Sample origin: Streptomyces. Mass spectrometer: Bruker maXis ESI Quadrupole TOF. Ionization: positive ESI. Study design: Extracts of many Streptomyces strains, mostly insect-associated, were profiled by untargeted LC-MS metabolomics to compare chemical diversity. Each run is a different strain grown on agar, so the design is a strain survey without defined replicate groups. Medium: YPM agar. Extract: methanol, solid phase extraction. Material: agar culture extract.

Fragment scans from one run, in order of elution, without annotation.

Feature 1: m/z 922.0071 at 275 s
922.0074	100

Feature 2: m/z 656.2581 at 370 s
187.1120	5
376.1064	5
491.1942	6
509.2107	6
515.1818	8
545.2090	6
563.2165	32
564.2197	8
565.2290	11
577.2307	25
578.2350	11
580.2417	8
594.2581	6
595.2422	100
596.2468	31
597.2442	9
612.2686	19
613.2711	5
656.2570	9

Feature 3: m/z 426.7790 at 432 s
171.1140	13
181.1349	100
182.1380	12
183.1138	10
209.1289	63
211.1080	16
227.1395	7
231.1704	18
242.1864	24
282.1813	10
284.1984	9
297.7015	38
298.2024	11
311.6987	18
313.2219	8
340.2232	25
361.2329	8
377.2603	8
381.2128	8
412.2901	11
414.2701	11
422.2744	7

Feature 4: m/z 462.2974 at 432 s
157.1365	9
171.1142	18
181.1348	100
182.1384	7
185.1282	7
209.1292	66
210.1324	11
211.1081	7
231.1720	15
242.1506	17
242.1867	7
313.2239	9
333.2201	11
340.2224	48
341.2281	8
343.2329	6
382.7548	15
383.2559	9
396.7492	7
414.2703	20
440.2870	8
450.3080	6

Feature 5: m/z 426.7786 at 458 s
171.1145	23
181.1353	100
209.1292	56
211.1104	12
230.1506	27
231.1697	29
235.1445	20
242.1867	25
262.1827	10
282.1811	11
284.1982	12
285.1855	14
297.7015	33
298.2015	11
311.7002	17
329.2211	12
340.2227	23
343.2318	13
353.2193	10
361.2343	11
412.2911	18
414.2707	15

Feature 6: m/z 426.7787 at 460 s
171.1144	15
181.1349	100
182.1368	10
185.1301	7
209.1292	66
210.1320	9
211.1093	13
231.1713	22
242.1877	20
282.1819	13
284.1979	8
297.7017	24
298.2032	10
311.6987	15
312.2014	7
320.7227	8
340.2226	33
361.2319	16
381.2133	8
412.2907	10
414.2716	13
422.2791	9

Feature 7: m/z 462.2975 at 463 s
157.1358	13
171.1150	21
181.1347	100
182.1376	12
209.1290	96
210.1316	12
231.1708	31
242.1502	24
282.1809	13
310.1747	14
313.2238	19
333.2194	32
333.7213	17
340.2221	82
341.2250	18
355.2338	14
377.2437	18
382.7528	18
383.2560	11
404.2685	17
414.2700	30
440.2853	12

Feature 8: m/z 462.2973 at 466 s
157.1362	13
171.1144	12
181.1349	86
182.1382	13
209.1288	100
210.1333	25
211.1089	15
231.1715	26
242.1499	32
313.2234	18
327.2372	10
333.2202	32
333.7206	18
340.2222	80
341.2259	16
382.7548	20
383.2569	12
404.2688	17
414.2701	25
439.2935	12
440.2902	11
448.2990	11

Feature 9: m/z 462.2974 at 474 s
157.1347	25
171.1141	100
183.1512	20
185.1291	17
211.1083	39
211.1806	48
230.1508	46
239.1763	23
242.1505	89
243.1537	24
280.1653	17
285.1861	39
321.1921	18
327.2385	17
329.2169	26
339.2029	49
351.2008	21
359.2642	29
420.2603	26
436.2910	53
438.2704	45
460.3115	65

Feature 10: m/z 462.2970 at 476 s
171.1144	90
172.1170	17
183.1505	21
211.1080	34
211.1814	47
230.1501	53
231.1717	16
239.1754	23
242.1502	100
243.1545	19
256.1637	18
280.1659	17
285.1852	46
329.2173	33
339.2010	58
351.2021	28
359.2651	30
436.2912	66
437.2928	19
438.2696	64
439.2742	19
460.3116	61

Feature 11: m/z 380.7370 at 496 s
184.1700	7
223.1801	6
254.2232	19
255.2267	8
371.7313	6
376.3320	8
377.3341	6
380.7379	100

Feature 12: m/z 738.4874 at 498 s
223.1805	6
254.2217	12
255.2259	4
376.3321	7
377.3325	4
650.4231	4
720.4769	11
738.4885	100

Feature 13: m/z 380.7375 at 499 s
184.1719	8
223.1818	4
254.2224	20
255.2263	5
367.1357	9
376.3291	15
380.7377	100

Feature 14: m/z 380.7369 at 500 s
184.1700	16
254.2240	34
367.1317	6
376.3334	13
377.2209	6
380.7387	100

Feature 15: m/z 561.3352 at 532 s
507.8286	5
508.3324	5
508.8248	7
517.8293	5
539.8264	3
559.3218	14
561.3378	100

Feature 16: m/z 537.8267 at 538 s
171.1139	7
185.1304	4
199.1804	6
200.9535	5
217.1191	4
227.1763	4
245.1126	9
344.1755	4
445.7646	5
488.2968	4
505.3115	4
507.3153	4
515.3268	7
523.8300	15
524.3324	18
528.8220	16
529.3230	12
529.8279	6
537.8276	100

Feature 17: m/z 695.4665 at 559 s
535.3575	3
677.4557	9
695.4684	100

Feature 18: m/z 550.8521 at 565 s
499.8162	19
500.3299	13
500.8229	31
501.3220	20
509.8292	16
521.8294	22
522.3281	12
525.8126	15
526.3166	16
529.8254	12
530.3302	15
530.8334	41
531.3357	20
534.8170	58
535.3211	26
535.8195	11
542.8165	15
543.8223	95
544.3254	34
544.8248	13
546.8295	12
550.8531	100

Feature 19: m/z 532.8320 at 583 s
147.0832	30
155.0728	39
173.1596	28
207.1029	83
210.1971	34
224.2132	81
238.2273	18
240.2080	19
252.2429	19
258.1956	19
264.2432	20
267.1993	32
275.7037	100
276.2046	27
344.3057	87
345.3088	36
396.3358	55
397.3390	24
417.7891	18
418.2923	19
435.8000	20
440.3621	18

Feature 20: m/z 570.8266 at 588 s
189.0875	34
355.7220	34
356.2239	13
380.7435	41
381.2474	12
382.7622	26
404.7745	47
405.2750	32
408.7533	12
415.7645	16
416.2665	13
426.7878	100
427.2881	45
427.7911	14
437.7796	16
448.8000	47
449.3017	34
528.3765	14
559.8362	18
563.8314	16
567.3459	12
567.8329	12

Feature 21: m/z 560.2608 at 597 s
490.8300	1
508.8390	2
509.3421	1
525.3262	1
525.8290	1
533.8293	2
534.3309	1
537.8403	1
538.8510	2
539.3514	1
541.8268	1
542.3303	1
542.8334	2
543.3361	2
550.3239	1
550.8307	3
551.3340	3
551.8375	6
552.3394	4
552.8419	1
557.2521	3
560.2617	100

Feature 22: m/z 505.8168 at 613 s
163.0777	34
163.1137	50
173.1595	18
179.1588	16
181.0874	38
186.1660	20
189.0914	15
207.1025	20
210.1976	48
224.2124	93
225.2157	18
238.2281	18
240.2070	23
252.2430	19
266.2589	15
275.7032	24
344.3051	100
345.3086	38
362.3167	18
370.3207	84
371.3247	30
388.3290	22

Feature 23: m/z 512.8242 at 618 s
163.0774	3
163.1137	6
180.1663	2
182.1660	2
193.1742	3
224.2130	6
238.2282	9
254.2230	3
273.7053	3
344.3062	3
358.3220	8
376.3307	4
384.3372	6
385.3405	3
500.8232	3
501.3244	2
508.8397	2
509.3385	3
509.8286	100
510.3301	59
510.8322	24

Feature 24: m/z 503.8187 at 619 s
151.0773	8
163.0774	10
163.1138	10
177.0938	6
180.1680	6
182.1686	7
193.1745	10
196.1815	9
210.1973	13
224.2134	18
238.2277	31
254.2234	8
264.2431	7
266.2588	8
273.7045	8
344.3067	11
358.3206	30
370.3218	12
384.3366	20
434.8104	8
443.8152	9
501.8317	100

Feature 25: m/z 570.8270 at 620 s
189.0873	37
284.1674	15
355.7231	21
365.7207	25
380.7444	38
408.7566	19
426.7870	41
427.2891	17
448.8005	100
449.3024	65
449.8040	23
459.7905	17
470.8136	26
471.3158	15
550.8326	20
558.3416	15
559.8365	49
560.3378	26
563.8314	28
564.3319	17
566.8441	33
567.3470	53

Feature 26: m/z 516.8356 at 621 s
224.2125	1
238.2275	1
358.3198	1
384.3357	1
462.2665	1
507.8310	3
508.3329	3
508.8333	1
516.8365	100

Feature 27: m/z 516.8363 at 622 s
224.2128	1
238.2262	1
358.3218	1
359.3264	1
376.3345	1
384.3362	1
462.2678	1
479.8171	1
507.8318	5
508.3337	2
508.8349	2
513.2802	1
516.8370	100

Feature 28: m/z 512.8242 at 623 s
181.0881	4
193.1736	5
224.2117	6
238.2275	6
358.3203	8
384.3367	9
492.8261	5
499.8329	8
500.3361	9
500.8363	6
507.8308	14
508.3325	11
508.8389	100
509.3414	98
509.8320	84
510.2783	4
510.3315	49
510.8324	25

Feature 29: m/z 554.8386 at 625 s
344.3056	27
379.2081	30
465.8104	42
466.3110	37
474.8162	52
483.8210	54
484.3226	33
491.8198	28
492.8257	80
493.3270	31
495.8202	28
500.8254	52
501.8310	100
502.3328	54
502.8318	30
507.8306	28
510.8342	39
513.8306	35
522.8356	48
531.8413	67
532.3439	34
535.8253	46

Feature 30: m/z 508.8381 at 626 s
163.0771	7
163.1161	6
189.1301	8
224.2118	5
226.2265	7
240.2424	6
267.7057	5
344.3062	6
346.3188	6
358.3200	5
384.3345	6
492.8251	9
493.3287	9
499.8290	6
500.3358	8
508.8397	100

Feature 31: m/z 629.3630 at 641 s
225.1088	4
395.2170	3
413.2265	3
427.2443	100
428.2485	26
429.2506	3
443.2396	10
444.2431	4
459.2331	3
531.2294	3
532.2317	4
537.3159	9
538.3159	4
539.3303	5
547.2280	5
593.2297	4
594.2323	4
595.2286	3
597.3405	4
627.3486	6
627.3871	5
629.3638	40

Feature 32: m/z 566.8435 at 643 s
335.1257	20
494.2836	6
495.2873	8
506.3362	9
514.8400	7
515.3415	6
515.8469	6
535.8436	10
536.3435	9
540.3304	5
540.8389	6
544.8488	11
545.3494	17
545.8528	8
546.3589	6
548.8314	18
549.3360	14
549.8435	7
557.8398	41
558.3393	42
558.8442	15
566.8454	100

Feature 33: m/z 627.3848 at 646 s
395.2173	8
427.2447	100
428.2463	25
429.2513	4
441.2211	11
443.2364	11
494.2838	22
495.2876	4
507.3116	4
537.3190	11
538.3192	5
547.2217	5
593.2325	5
611.3507	6
627.3809	12

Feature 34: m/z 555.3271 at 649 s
355.1879	3
395.2171	6
427.2443	100
428.2476	28
429.2501	4
500.8232	2
523.3022	5
553.3120	3
555.3272	54

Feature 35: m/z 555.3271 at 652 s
179.0685	3
395.2178	5
427.2443	100
428.2474	23
429.2507	4
523.3014	4
553.3114	4
555.3276	44

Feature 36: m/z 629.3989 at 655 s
367.2233	10
395.2196	8
396.2204	6
427.2041	7
427.2446	100
428.2479	27
429.2488	8
443.2402	29
489.2968	13
507.3051	14
521.3229	18
522.3232	6
527.3005	9
529.3256	9
539.3325	26
540.3377	7
561.3579	5
562.3608	7
565.3489	15
597.3725	23
598.3760	10
627.3490	19

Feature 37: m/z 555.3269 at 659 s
193.1232	5
395.2159	5
425.2303	5
427.2440	100
428.2474	19
475.3352	5
491.8171	5
492.3235	5
500.8248	7
507.8336	5
521.8320	4
523.3039	4
525.3105	5
534.8214	5
541.8276	4
553.3126	19
555.3262	28

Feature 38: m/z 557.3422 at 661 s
175.1128	6
217.1190	6
355.1848	6
387.2115	8
395.2184	10
401.2305	6
427.2444	100
428.2495	29
439.2755	7
491.8199	6
501.3299	7
507.8309	7
508.8359	8
523.3007	14
524.3094	7
525.3186	11
538.8486	6
539.3403	7
553.3122	94
554.3147	56
555.3253	62
557.3436	69

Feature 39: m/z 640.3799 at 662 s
236.1262	21
237.1288	2
395.2189	2
427.2444	100
428.2480	22
429.2501	5
579.3634	5
580.3681	2
640.3804	17

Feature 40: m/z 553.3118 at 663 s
177.0539	2
205.0836	2
327.1539	2
355.1878	3
387.2114	2
395.2177	2
399.2129	3
427.2438	18
428.2494	3
439.2799	5
491.8201	2
495.2713	2
500.8258	2
505.2885	2
521.2838	5
521.8232	1
522.2935	2
523.3013	8
524.3043	2
530.8318	2
551.2933	3
553.3121	100

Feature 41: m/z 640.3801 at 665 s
236.1262	26
237.1288	3
395.2178	4
427.2442	100
428.2477	24
429.2500	4
579.3635	5
580.3665	2
581.3781	7
582.3845	3
640.3798	17

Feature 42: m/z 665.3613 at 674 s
395.2171	3
427.2445	100
428.2478	22
429.2506	5
539.3322	3
565.3448	2
597.3749	69
598.3779	21
599.3862	9

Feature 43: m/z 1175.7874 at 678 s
597.3749	13
598.3779	5
599.3911	100
600.3939	32
601.3968	6

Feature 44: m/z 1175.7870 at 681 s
427.2449	6
428.2464	3
597.3743	59
598.3793	22
599.3900	100
600.3939	36
601.3971	7

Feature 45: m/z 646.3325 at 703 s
177.0895	24
249.0738	31
267.0836	62
378.1513	100
379.1527	18
445.2701	35
455.2542	33
461.2651	18
473.2640	82
474.2683	21
491.2761	16
499.2430	23
517.2540	39
518.2587	18
535.2657	11
625.4058	33
626.4072	19
641.3985	27
642.4053	38
643.4153	67
644.4189	25
646.3307	36

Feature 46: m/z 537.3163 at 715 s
200.9538	7
343.1843	5
367.2246	8
399.2483	7
427.2449	17
428.2455	6
505.2914	22
506.2928	6
537.3179	100

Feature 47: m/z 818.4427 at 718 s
589.3840	3
607.3951	10
608.4001	4
644.3265	2
662.3296	10
663.3320	2
783.4252	5
800.4326	100
800.5519	3
801.4369	56
801.5330	3
802.4402	22
803.4409	3
818.4438	60

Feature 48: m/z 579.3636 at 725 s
395.2184	5
427.2444	100
428.2477	26
429.2518	6
547.3377	2
579.3634	19

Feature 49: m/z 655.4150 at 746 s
237.1469	3
375.2487	7
415.2072	7
416.2119	3
427.2432	5
441.2953	5
442.3004	2
485.2860	26
486.2886	6
579.4020	6
580.4022	3
605.3826	2
607.3892	2
623.3900	100
624.3931	37
625.4015	15
626.4065	5
655.4164	36

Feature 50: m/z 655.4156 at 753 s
237.1468	3
309.2404	10
310.9244	3
375.2502	7
377.2646	2
415.2091	7
427.2455	2
441.2964	8
485.2850	34
486.2888	9
579.4006	12
580.4038	5
581.4144	4
605.3787	2
623.3903	100
624.3934	37
625.4041	41
626.4086	13
627.4095	4
653.3995	2
655.4174	28

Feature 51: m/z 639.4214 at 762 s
363.2140	3
399.2144	5
400.2185	3
425.3015	3
426.3018	3
451.2806	2
469.2916	32
470.2954	11
501.3163	9
502.3167	3
515.3318	2
563.4062	6
564.4092	2
607.3955	100
608.3989	41
609.4041	10
639.4196	7

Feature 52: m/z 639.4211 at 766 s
301.2115	5
363.2144	5
399.2152	4
425.3017	5
469.2914	31
470.2960	7
501.3175	15
563.4059	5
607.3968	100
608.3997	34
609.4042	11
639.4221	6

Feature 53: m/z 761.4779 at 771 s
185.1187	1
216.9428	3
352.9122	2
420.9044	1
761.4796	100

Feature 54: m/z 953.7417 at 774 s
158.9663	3
200.9519	4
226.9513	7
297.2979	4
312.3145	3
445.3310	4
529.4271	4
531.4241	3
953.7425	100

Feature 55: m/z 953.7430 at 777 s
158.9657	3
200.9536	5
226.9520	6
297.2971	5
298.3001	3
953.7440	100

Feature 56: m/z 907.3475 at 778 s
158.9677	4
200.9532	6
226.9525	6
907.3479	100

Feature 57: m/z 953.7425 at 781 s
200.9534	3
226.9519	4
297.2976	2
311.3192	3
315.2281	2
381.3903	2
530.4315	2
953.7453	100

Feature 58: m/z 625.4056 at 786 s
148.9565	2
174.9537	2
200.9537	3
216.9421	10
284.9277	1
326.9130	2
352.9148	3
399.2156	2
425.3017	2
441.2198	1
451.2822	1
469.2918	4
470.2939	2
502.3195	2
519.3295	2
563.4050	2
581.4125	2
607.3962	19
608.3979	8
622.0267	6
623.3378	1
625.4067	100

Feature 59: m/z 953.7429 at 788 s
179.0028	2
194.0207	1
200.9528	2
226.9519	3
263.0955	1
277.1442	2
297.2961	3
298.2990	2
311.3141	2
431.2822	2
446.3455	2
529.4281	3
953.7442	100

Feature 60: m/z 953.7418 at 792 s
158.9664	2
193.0538	1
200.9541	3
226.9531	2
263.0960	2
267.0329	2
297.2978	2
311.3115	2
312.3171	2
315.3064	1
529.4261	3
530.4317	1
603.4774	1
953.7438	100
